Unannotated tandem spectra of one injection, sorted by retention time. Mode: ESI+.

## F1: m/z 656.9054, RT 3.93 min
111.0719 <21>
133.0865 <95>
168.1072 <24>
177.1117 <100>
188.9100 <14>
199.1230 <15>
219.1270 <15>
239.1402 <18>
296.1930 <14>
622.0398 <15>

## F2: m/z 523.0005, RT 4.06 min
102.0646 <17>
124.0822 <40>
133.0865 <72>
144.0806 <18>
166.0915 <19>
175.0905 <20>
177.1122 <100>
210.1119 <16>
221.1404 <19>
424.4592 <13>

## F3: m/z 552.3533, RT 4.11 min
102.0666 <27>
113.0639 <13>
133.0852 <100>
134.0903 <14>
138.0557 <16>
177.1141 <55>
256.0659 <17>
403.1432 <16>
447.1036 <13>
516.7805 <16>

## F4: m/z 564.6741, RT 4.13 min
102.0639 <22>
133.0875 <100>
155.0989 <12>
175.0855 <16>
177.1132 <64>
178.1119 <20>
210.0665 <10>
212.0920 <14>
219.1257 <10>
266.1184 <12>

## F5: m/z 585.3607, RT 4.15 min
111.0742 <17>
133.0853 <100>
177.1133 <48>
199.1247 <14>
231.1424 <13>
303.1462 <13>
397.2155 <15>
482.2586 <15>
557.9733 <17>
558.0178 <56>

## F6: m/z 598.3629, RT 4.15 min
133.0609 <21>
133.0859 <100>
144.0773 <35>
155.0957 <33>
161.1115 <22>
167.0881 <22>
177.1105 <23>
221.1352 <20>
257.0848 <22>
558.0275 <24>

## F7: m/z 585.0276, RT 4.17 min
131.0713 <16>
133.0878 <100>
146.1076 <22>
177.1116 <26>
219.1216 <18>
287.0711 <15>
406.2012 <16>
477.1667 <18>
558.0116 <71>
574.8209 <22>

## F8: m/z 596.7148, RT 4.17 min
124.0806 <32>
131.0691 <35>
133.0838 <100>
134.0928 <21>
156.8911 <21>
177.1172 <52>
221.1394 <24>
327.2093 <20>
488.8371 <17>
558.0219 <17>

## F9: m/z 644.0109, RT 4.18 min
129.0311 <20>
279.0499 <21>
300.9830 <18>
339.2548 <17>
428.2848 <16>
464.1274 <18>
540.0150 <27>
593.9209 <20>
602.0234 <45>
644.0089 <100>

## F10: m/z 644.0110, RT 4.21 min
133.0812 <37>
177.1130 <47>
178.8926 <22>
221.1413 <31>
539.2922 <22>
562.0363 <21>
602.0144 <44>
603.0236 <28>
622.3075 <20>
644.0096 <100>

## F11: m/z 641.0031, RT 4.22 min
111.0738 <17>
133.0856 <66>
177.1153 <21>
188.1046 <17>
221.1498 <17>
540.0158 <17>
562.0174 <17>
602.0282 <100>
603.0259 <22>
641.0096 <29>

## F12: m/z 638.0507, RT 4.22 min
97.9914 <12>
102.0693 <17>
133.0874 <31>
146.0932 <15>
177.1121 <34>
226.9506 <12>
299.9889 <13>
524.3265 <11>
602.0182 <100>
603.0244 <13>

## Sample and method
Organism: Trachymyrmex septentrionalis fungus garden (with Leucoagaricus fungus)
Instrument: maXis
Health: healthy
Extract: dichloromethane-methanol 2:1
Setting: Georgia (colony collection site)
Material: fungus garden
Method: UPLC C18 reversed phase, maXis Q-TOF, ESI positive
Latitude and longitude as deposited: 33.08 N, 81.77 W
Study: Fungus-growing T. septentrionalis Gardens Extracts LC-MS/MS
